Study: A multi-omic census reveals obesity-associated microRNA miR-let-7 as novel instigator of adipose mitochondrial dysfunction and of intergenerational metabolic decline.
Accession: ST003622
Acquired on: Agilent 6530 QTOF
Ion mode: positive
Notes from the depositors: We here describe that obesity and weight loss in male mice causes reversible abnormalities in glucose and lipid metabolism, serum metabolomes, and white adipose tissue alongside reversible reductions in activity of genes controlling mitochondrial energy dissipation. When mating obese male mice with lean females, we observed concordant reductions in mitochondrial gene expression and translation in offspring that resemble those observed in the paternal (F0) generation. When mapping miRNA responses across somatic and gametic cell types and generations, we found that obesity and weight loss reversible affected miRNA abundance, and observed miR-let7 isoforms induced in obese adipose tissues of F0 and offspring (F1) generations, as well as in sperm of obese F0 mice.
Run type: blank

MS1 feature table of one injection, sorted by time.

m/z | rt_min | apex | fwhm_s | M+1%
448.349 | 9.09 | 1.1e3 | 37 | -
304.301 | 9.09 | 1.0e3 | 22 | -
598.626 | 9.09 | 8.3e2 | 8 | -
215.124 | 9.09 | 8.0e2 | 7 | -
407.208 | 9.10 | 9.5e2 | 3 | -
663.453 | 9.10 | 8.0e2 | 6 | -
271.152 | 9.10 | 7.7e2 | 7 | -
326.520 | 9.11 | 9.5e2 | 2 | -
100.185 | 9.11 | 1.1e3 | 11 | -
360.344 | 9.12 | 9.5e2 | 2 | -
136.058 | 9.12 | 1.3e3 | 3 | -
251.048 | 9.13 | 1.8e3 | 4 | -
178.121 | 9.13 | 9.8e2 | 4 | -
273.171 | 9.13 | 9.9e2 | 4 | -
182.190 | 9.14 | 1.8e3 | 60 | -
104.106 | 9.14 | 1.4e3 | 13 | -
722.509 | 9.14 | 1.0e3 | 7 | -
434.204 | 9.14 | 8.8e2 | 6 | -
103.131 | 9.15 | 1.6e3 | 28 | -
294.177 | 9.15 | 1.1e3 | 5 | -
332.327 | 9.15 | 9.4e2 | 6 | -
328.385 | 9.15 | 7.8e2 | 10 | -
195.122 | 9.15 | 1.2e3 | 9 | -
459.275 | 9.16 | 1.0e3 | 5 | -
327.195 | 9.16 | 1.3e3 | 6 | -
167.033 | 9.16 | 9.9e2 | 19 | -
257.303 | 9.17 | 1.6e3 | 16 | -
271.154 | 9.17 | 8.7e2 | 3 | -
810.556 | 9.17 | 8.5e2 | 13 | -
941.705 | 9.17 | 8.9e2 | 9 | 66
149.123 | 9.18 | 9.5e2 | 7 | -
304.296 | 9.18 | 8.6e2 | 4 | -
342.372 | 9.18 | 2.5e3 | 47 | -
422.328 | 9.18 | 2.1e3 | 4 | -
459.279 | 9.19 | 1.1e3 | 4 | -
136.060 | 9.19 | 8.7e2 | 2 | -
435.337 | 9.19 | 1.0e3 | 12 | -
678.474 | 9.19 | 1.0e3 | 21 | -
418.299 | 9.19 | 9.6e2 | 4 | -
131.162 | 9.19 | 7.8e2 | 9 | -
329.192 | 9.21 | 8.1e2 | 11 | -
145.078 | 9.21 | 2.5e3 | 6 | -
331.209 | 9.21 | 1.0e3 | 23 | -
509.283 | 9.21 | 1.0e3 | 13 | -
407.205 | 9.21 | 9.0e2 | 15 | -
941.694 | 9.22 | 1.2e3 | 2 | -
108.078 | 9.22 | 8.5e2 | 3 | -
294.182 | 9.23 | 9.7e2 | 5 | -
565.325 | 9.23 | 9.2e2 | 8 | -
217.105 | 9.23 | 2.1e3 | 12 | -
407.208 | 9.23 | 1.0e3 | 4 | -
136.055 | 9.23 | 9.8e2 | 6 | -
200.237 | 9.23 | 8.5e2 | 10 | -
393.298 | 9.23 | 8.0e2 | 6 | -
406.297 | 9.24 | 8.2e2 | 3 | -
284.327 | 9.24 | 7.8e2 | 11 | -
276.168 | 9.24 | 1.3e3 | 19 | -
195.126 | 9.24 | 9.0e2 | 2 | -
501.171 | 9.25 | 9.5e2 | 3 | -
341.360 | 9.25 | 8.7e2 | 12 | -
167.034 | 9.25 | 8.7e2 | 13 | -
418.298 | 9.25 | 8.2e2 | 4 | -
294.178 | 9.26 | 9.9e2 | 1 | -
284.330 | 9.26 | 9.0e2 | 3 | -
298.343 | 9.26 | 8.3e2 | 3 | -
485.191 | 9.27 | 1.4e3 | 8 | -
360.341 | 9.27 | 1.0e3 | 11 | -
229.271 | 9.27 | 1.3e3 | 21 | -
405.297 | 9.28 | 1.5e3 | 10 | -
838.838 | 9.28 | 9.7e2 | 20 | -
329.189 | 9.28 | 9.0e2 | 5 | -
378.900 | 9.28 | 8.4e2 | 6 | -
456.314 | 9.28 | 7.6e2 | 13 | -
227.127 | 9.29 | 2.2e3 | 3 | -
102.209 | 9.29 | 7.9e2 | 10 | -
509.284 | 9.30 | 8.4e2 | 5 | -
406.204 | 9.30 | 2.1e3 | 12 | -
441.524 | 9.30 | 9.7e2 | 4 | -
684.201 | 9.30 | 7.7e2 | 10 | -
136.057 | 9.31 | 9.6e2 | 9 | -
332.331 | 9.31 | 7.9e2 | 6 | -
405.302 | 9.32 | 1.6e3 | 7 | -
274.277 | 9.32 | 7.9e2 | 4 | -
443.305 | 9.33 | 2.4e3 | 30 | -
64.081 | 9.33 | 1.7e3 | 37 | -
459.278 | 9.34 | 1.2e3 | 3 | -
514.878 | 9.34 | 7.8e2 | 15 | -
106.952 | 9.34 | 9.1e2 | 6 | -
360.339 | 9.34 | 8.1e2 | 5 | -
263.077 | 9.35 | 2.2e3 | 58 | 18
298.346 | 9.35 | 9.4e2 | 7 | -
122.092 | 9.35 | 2.4e3 | 33 | -
959.965 | 9.35 | 2.0e3 | 18 | -
242.925 | 9.35 | 1.8e3 | 22 | -
328.384 | 9.35 | 8.8e2 | 5 | -
446.887 | 9.35 | 8.1e2 | 16 | -
114.069 | 9.36 | 1.6e3 | 12 | -
501.171 | 9.36 | 1.3e3 | 3 | 41
899.441 | 9.36 | 1.2e3 | 27 | -
107.966 | 9.36 | 9.5e2 | 13 | -
509.282 | 9.36 | 8.2e2 | 3 | -
368.426 | 9.36 | 7.9e2 | 8 | -
634.453 | 9.36 | 7.9e2 | 11 | -
326.523 | 9.36 | 7.6e2 | 3 | -
64.103 | 9.37 | 8.9e2 | 19 | -
149.123 | 9.37 | 7.9e2 | 8 | -
997.692 | 9.38 | 8.4e2 | 9 | -
957.679 | 9.38 | 8.2e2 | 10 | 69
145.079 | 9.38 | 2.6e3 | 10 | -
273.168 | 9.38 | 1.1e3 | 4 | -
114.066 | 9.39 | 1.3e3 | 2 | -
766.531 | 9.40 | 1.0e3 | 26 | -
471.270 | 9.40 | 7.9e2 | 3 | -
147.983 | 9.40 | 2.0e3 | 62 | -
136.059 | 9.40 | 1.0e3 | 11 | -
941.708 | 9.40 | 9.1e2 | 16 | 60
294.182 | 9.40 | 8.6e2 | 4 | -
456.315 | 9.40 | 8.6e2 | 3 | -
352.338 | 9.41 | 1.4e3 | 29 | 33
501.165 | 9.42 | 1.4e3 | 34 | -
703.571 | 9.42 | 9.3e2 | 9 | -
459.272 | 9.42 | 1.5e3 | 17 | -
104.106 | 9.42 | 1.2e3 | 17 | -
915.413 | 9.43 | 1.0e3 | 16 | -
435.339 | 9.43 | 9.1e2 | 4 | -
894.483 | 9.44 | 8.2e2 | 8 | 74
426.316 | 9.45 | 1.3e3 | 6 | -
140.071 | 9.46 | 8.8e2 | 3 | -
1013.673 | 9.46 | 9.3e2 | 8 | -
273.168 | 9.47 | 8.9e2 | 3 | -
426.308 | 9.47 | 8.8e2 | 3 | -
368.423 | 9.48 | 8.6e2 | 5 | -
178.123 | 9.48 | 2.1e3 | 17 | -
280.150 | 9.49 | 1.7e3 | 3 | 40
195.123 | 9.49 | 1.4e3 | 14 | -
284.912 | 9.49 | 1.3e3 | 8 | -
102.082 | 9.49 | 8.2e2 | 4 | -
703.572 | 9.49 | 1.2e3 | 6 | 50
90.935 | 9.49 | 1.2e3 | 7 | -
141.989 | 9.50 | 1.3e3 | 2 | -
306.894 | 9.50 | 1.2e3 | 5 | -
238.908 | 9.50 | 1.1e3 | 4 | -
87.937 | 9.50 | 9.8e2 | 5 | -
93.502 | 9.50 | 9.1e2 | 2 | -
149.950 | 9.50 | 8.1e2 | 3 | -
158.154 | 9.50 | 7.6e2 | 7 | -
124.087 | 9.51 | 1.6e3 | 10 | -
521.241 | 9.51 | 1.6e3 | 8 | -
187.129 | 9.51 | 1.2e3 | 4 | -
86.948 | 9.51 | 1.2e3 | 6 | -
523.239 | 9.51 | 8.0e2 | 3 | -
273.163 | 9.51 | 7.8e2 | 8 | -
70.992 | 9.51 | 3.1e3 | 9 | -
147.951 | 9.51 | 2.6e3 | 7 | -
217.104 | 9.51 | 2.2e3 | 6 | -
85.941 | 9.51 | 2.2e3 | 10 | -
211.946 | 9.51 | 1.4e3 | 8 | -
243.884 | 9.51 | 1.1e3 | 4 | -
422.328 | 9.51 | 9.5e2 | 4 | -
562.267 | 9.51 | 8.0e2 | 5 | 49
560.244 | 9.51 | 7.7e2 | 9 | -
115.963 | 9.51 | 7.7e2 | 6 | -
92.006 | 9.52 | 2.9e3 | 8 | -
112.017 | 9.52 | 2.5e3 | 10 | -
190.979 | 9.52 | 2.1e3 | 10 | -
280.148 | 9.52 | 2.0e3 | 7 | -
126.962 | 9.52 | 1.9e3 | 5 | -
211.948 | 9.52 | 1.3e3 | 5 | -
447.339 | 9.52 | 1.2e3 | 3 | -
106.048 | 9.52 | 1.1e3 | 7 | -
102.961 | 9.52 | 1.0e3 | 8 | -
201.975 | 9.52 | 1.0e3 | 3 | -
127.975 | 9.52 | 8.6e2 | 8 | -
226.007 | 9.52 | 7.8e2 | 3 | -
114.956 | 9.53 | 1.3e3 | 5 | -
91.582 | 9.53 | 1.0e3 | 4 | -
354.934 | 9.53 | 8.9e2 | 8 | -
70.495 | 9.53 | 8.5e2 | 2 | -
346.130 | 9.53 | 1.4e3 | 8 | -
111.944 | 9.53 | 9.9e2 | 10 | -
136.055 | 9.53 | 8.2e2 | 3 | -
318.850 | 9.54 | 1.0e3 | 6 | -
224.992 | 9.54 | 9.6e2 | 3 | -
359.881 | 9.54 | 7.9e2 | 4 | -
320.846 | 9.54 | 7.6e2 | 4 | -
71.991 | 9.54 | 7.6e2 | 4 | -
145.076 | 9.54 | 2.2e3 | 3 | -
169.047 | 9.55 | 1.1e3 | 5 | -
102.085 | 9.55 | 8.0e2 | 3 | -
397.237 | 9.55 | 7.6e2 | 6 | -
332.917 | 9.55 | 1.9e3 | 5 | -
153.032 | 9.55 | 8.3e2 | 2 | -
315.930 | 9.55 | 8.3e2 | 8 | -
60.046 | 9.56 | 2.9e3 | 16 | -
421.844 | 9.56 | 1.1e3 | 6 | -
173.078 | 9.56 | 1.0e3 | 18 | -
336.908 | 9.56 | 8.5e2 | 5 | -
334.912 | 9.56 | 1.6e3 | 5 | -
443.304 | 9.56 | 1.3e3 | 7 | -
252.859 | 9.56 | 1.3e3 | 4 | -
294.889 | 9.56 | 8.5e2 | 5 | -
875.581 | 9.57 | 9.2e2 | 6 | -
423.847 | 9.57 | 8.4e2 | 3 | -
250.863 | 9.58 | 2.1e3 | 6 | -
257.940 | 9.58 | 1.6e3 | 5 | -
169.044 | 9.58 | 1.5e3 | 4 | -
152.034 | 9.58 | 9.9e2 | 2 | -
259.938 | 9.58 | 9.1e2 | 4 | -
494.813 | 9.58 | 8.5e2 | 5 | -
224.988 | 9.58 | 8.4e2 | 4 | -
263.895 | 9.58 | 7.8e2 | 4 | -
295.883 | 9.58 | 1.8e3 | 6 | -
90.611 | 9.58 | 1.5e3 | 6 | -
503.268 | 9.58 | 1.2e3 | 5 | 50
249.652 | 9.58 | 9.2e2 | 4 | -
259.934 | 9.58 | 8.6e2 | 4 | -
239.973 | 9.58 | 8.2e2 | 2 | -
92.504 | 9.59 | 3.3e3 | 9 | -
275.912 | 9.59 | 1.9e3 | 5 | -
93.504 | 9.59 | 1.5e3 | 3 | -
217.104 | 9.59 | 1.2e3 | 3 | -
138.979 | 9.59 | 1.2e3 | 9 | -
249.649 | 9.59 | 1.1e3 | 5 | 49
129.979 | 9.59 | 9.4e2 | 6 | -
137.965 | 9.59 | 9.1e2 | 3 | -
314.940 | 9.59 | 8.2e2 | 2 | -
232.891 | 9.59 | 2.6e3 | 5 | -
421.848 | 9.59 | 1.2e3 | 2 | -
270.918 | 9.59 | 1.1e3 | 6 | -
274.907 | 9.59 | 1.1e3 | 2 | -
279.651 | 9.59 | 9.7e2 | 3 | -
300.881 | 9.59 | 8.6e2 | 3 | -
290.890 | 9.60 | 1.5e3 | 1 | -
270.162 | 9.60 | 1.5e3 | 5 | -
234.886 | 9.60 | 1.2e3 | 6 | -
65.019 | 9.60 | 8.2e2 | 7 | -
151.092 | 9.60 | 8.1e2 | 7 | -
255.941 | 9.61 | 2.6e3 | 6 | -
227.124 | 9.61 | 1.0e3 | 7 | -
159.026 | 9.61 | 9.2e2 | 7 | -
419.849 | 9.61 | 1.1e3 | 6 | -
298.880 | 9.61 | 8.8e2 | 3 | -
214.918 | 9.62 | 1.8e3 | 5 | -
126.978 | 9.62 | 1.5e3 | 5 | -
330.916 | 9.62 | 1.2e3 | 6 | -
201.977 | 9.62 | 1.1e3 | 4 | -
147.078 | 9.62 | 1.0e3 | 6 | -
203.972 | 9.62 | 8.2e2 | 5 | -
80.942 | 9.62 | 7.6e2 | 13 | -
145.080 | 9.63 | 2.6e3 | 10 | -
153.958 | 9.63 | 1.1e3 | 3 | -
96.970 | 9.63 | 9.9e2 | 3 | -
519.244 | 9.63 | 7.7e2 | 5 | -
181.989 | 9.64 | 3.0e3 | 10 | -
519.238 | 9.64 | 8.8e2 | 6 | 55
129.014 | 9.64 | 8.5e2 | 4 | -
155.970 | 9.64 | 8.0e2 | 4 | -
82.022 | 9.64 | 1.4e3 | 5 | -
248.864 | 9.64 | 1.4e3 | 6 | -
376.823 | 9.64 | 1.1e3 | 4 | -
312.942 | 9.64 | 1.0e3 | 6 | -
314.850 | 9.64 | 8.2e2 | 3 | -
133.972 | 9.65 | 2.5e3 | 8 | -
278.148 | 9.65 | 1.1e3 | 6 | -
196.995 | 9.65 | 9.5e2 | 11 | -
201.983 | 9.65 | 9.2e2 | 3 | -
326.937 | 9.65 | 9.0e2 | 6 | -
417.847 | 9.65 | 1.8e3 | 5 | -
144.030 | 9.65 | 1.3e3 | 2 | -
129.017 | 9.65 | 8.5e2 | 5 | -
286.894 | 9.66 | 2.6e3 | 8 | -
89.009 | 9.66 | 2.6e3 | 11 | -
137.967 | 9.66 | 9.2e2 | 4 | -
359.820 | 9.66 | 8.1e2 | 2 | -
298.887 | 9.66 | 7.6e2 | 4 | -
95.969 | 9.66 | 1.7e3 | 3 | -
151.951 | 9.66 | 1.4e3 | 8 | -
154.968 | 9.67 | 3.7e3 | 20 | -
255.938 | 9.67 | 1.4e3 | 4 | -
297.882 | 9.67 | 1.1e3 | 3 | -
168.919 | 9.67 | 8.7e2 | 8 | -
195.122 | 9.67 | 8.1e2 | 8 | -
168.014 | 9.67 | 9.4e2 | 8 | -
300.895 | 9.67 | 7.9e2 | 4 | -
313.926 | 9.67 | 7.8e2 | 14 | -
285.895 | 9.68 | 3.3e3 | 7 | -
200.996 | 9.68 | 2.3e3 | 8 | -
120.969 | 9.68 | 8.0e2 | 5 | -
56.943 | 9.69 | 3.2e3 | 12 | -
159.969 | 9.69 | 3.1e3 | 6 | -
318.795 | 9.69 | 1.3e3 | 5 | -
87.510 | 9.69 | 1.1e3 | 12 | -
364.797 | 9.69 | 1.1e3 | 3 | -
147.984 | 9.69 | 1.5e3 | 5 | -
295.886 | 9.69 | 1.4e3 | 7 | -
153.959 | 9.69 | 1.2e3 | 3 | -
272.910 | 9.69 | 1.2e3 | 4 | -
209.946 | 9.69 | 1.2e3 | 5 | -
247.874 | 9.69 | 8.7e2 | 5 | -
304.895 | 9.70 | 1.6e3 | 4 | -
366.799 | 9.70 | 8.2e2 | 3 | -
192.975 | 9.70 | 8.0e2 | 5 | -
328.917 | 9.70 | 3.4e3 | 7 | -
100.157 | 9.70 | 1.4e3 | 9 | -
123.967 | 9.70 | 1.1e3 | 5 | -
184.428 | 9.70 | 9.6e2 | 5 | -
441.299 | 9.71 | 2.7e3 | 2 | -
100.933 | 9.71 | 2.3e3 | 11 | -
261.892 | 9.71 | 9.9e2 | 4 | -
259.894 | 9.71 | 9.1e2 | 6 | -
172.861 | 9.71 | 9.0e2 | 5 | -
359.817 | 9.71 | 8.8e2 | 2 | -
464.729 | 9.71 | 7.9e2 | 2 | -
113.963 | 9.71 | 3.1e3 | 14 | -
95.965 | 9.71 | 1.5e3 | 3 | -
178.990 | 9.71 | 1.3e3 | 7 | -
155.968 | 9.71 | 9.6e2 | 9 | -
120.967 | 9.71 | 9.1e2 | 6 | -
69.495 | 9.71 | 7.8e2 | 7 | -
304.893 | 9.72 | 1.7e3 | 11 | -
112.956 | 9.72 | 1.4e3 | 4 | -
126.980 | 9.72 | 1.1e3 | 3 | -
83.941 | 9.72 | 1.1e3 | 10 | -
417.842 | 9.72 | 1.1e3 | 3 | -
272.905 | 9.72 | 1.3e3 | 6 | -
244.868 | 9.72 | 9.4e2 | 9 | -
363.795 | 9.72 | 9.1e2 | 6 | -
133.970 | 9.74 | 1.6e3 | 3 | -
79.942 | 9.74 | 8.5e2 | 5 | -
279.860 | 9.74 | 1.9e3 | 4 | -
67.936 | 9.74 | 1.2e3 | 11 | -
55.935 | 9.75 | 1.5e3 | 13 | -
261.889 | 9.75 | 9.7e2 | 6 | -
129.935 | 9.75 | 9.0e2 | 2 | -
277.862 | 9.75 | 3.7e3 | 4 | -
42.034 | 9.75 | 1.9e3 | 14 | -
90.904 | 9.75 | 1.7e3 | 3 | -
320.884 | 9.75 | 1.2e3 | 5 | -
310.858 | 9.75 | 1.1e3 | 2 | -
118.910 | 9.75 | 1.0e3 | 3 | -
213.985 | 9.75 | 9.0e2 | 3 | -
209.944 | 9.75 | 8.1e2 | 3 | -
318.887 | 9.76 | 2.7e3 | 4 | -
170.962 | 9.76 | 1.5e3 | 3 | -
294.866 | 9.76 | 1.2e3 | 3 | -
137.964 | 9.76 | 1.0e3 | 13 | -
92.901 | 9.76 | 8.3e2 | 4 | -
236.834 | 9.76 | 8.2e2 | 4 | -
289.889 | 9.77 | 1.4e3 | 7 | -
529.490 | 9.78 | 8.0e2 | 2 | -
258.886 | 9.78 | 2.4e3 | 9 | -
112.956 | 9.78 | 1.7e3 | 12 | -
299.910 | 9.78 | 1.5e3 | 8 | -
190.976 | 9.78 | 1.2e3 | 3 | -
151.951 | 9.78 | 9.1e2 | 4 | -
241.884 | 9.79 | 3.0e3 | 4 | -
201.978 | 9.79 | 1.9e3 | 2 | -
263.077 | 9.79 | 1.2e3 | 16 | -
145.080 | 9.79 | 8.9e2 | 5 | -
282.910 | 9.80 | 2.3e3 | 3 | -
147.980 | 9.80 | 1.7e3 | 6 | -
89.610 | 9.80 | 1.3e3 | 8 | -
100.184 | 9.81 | 7.9e2 | 7 | -
129.017 | 9.81 | 7.7e2 | 6 | -
181.988 | 9.81 | 1.6e3 | 4 | -
328.919 | 9.81 | 1.3e3 | 2 | -
200.994 | 9.82 | 1.5e3 | 5 | -
263.074 | 9.82 | 9.8e2 | 3 | -
111.019 | 9.82 | 1.5e3 | 8 | -
328.914 | 9.82 | 1.4e3 | 4 | -
178.125 | 9.82 | 9.4e2 | 3 | -
186.972 | 9.83 | 2.7e3 | 5 | -
250.973 | 9.83 | 9.1e2 | 7 | -
922.342 | 9.84 | 9.4e2 | 3 | -
133.972 | 9.86 | 1.1e3 | 6 | -
178.121 | 9.86 | 9.5e2 | 5 | -
285.899 | 9.87 | 1.2e3 | 2 | -
190.977 | 9.87 | 1.0e3 | 12 | -
209.947 | 9.87 | 7.9e2 | 6 | -
126.979 | 9.88 | 7.8e2 | 2 | -
100.935 | 9.88 | 9.4e2 | 4 | -
328.919 | 9.90 | 1.0e3 | 2 | -
98.969 | 9.90 | 9.2e2 | 4 | -
144.038 | 9.90 | 8.1e2 | 4 | -
199.029 | 9.91 | 8.5e2 | 10 | -
194.119 | 9.92 | 8.8e2 | 3 | -
258.888 | 9.93 | 1.1e3 | 3 | -
151.032 | 9.94 | 1.1e3 | 3 | -
100.931 | 9.94 | 9.2e2 | 2 | -
143.988 | 9.94 | 8.7e2 | 4 | -
183.093 | 9.96 | 1.1e3 | 5 | -
250.974 | 9.97 | 8.5e2 | 4 | -
236.939 | 9.97 | 1.0e3 | 10 | -
179.993 | 10.00 | 1.3e3 | 3 | -
82.024 | 10.00 | 8.8e2 | 2 | -
258.885 | 10.01 | 8.4e2 | 3 | -
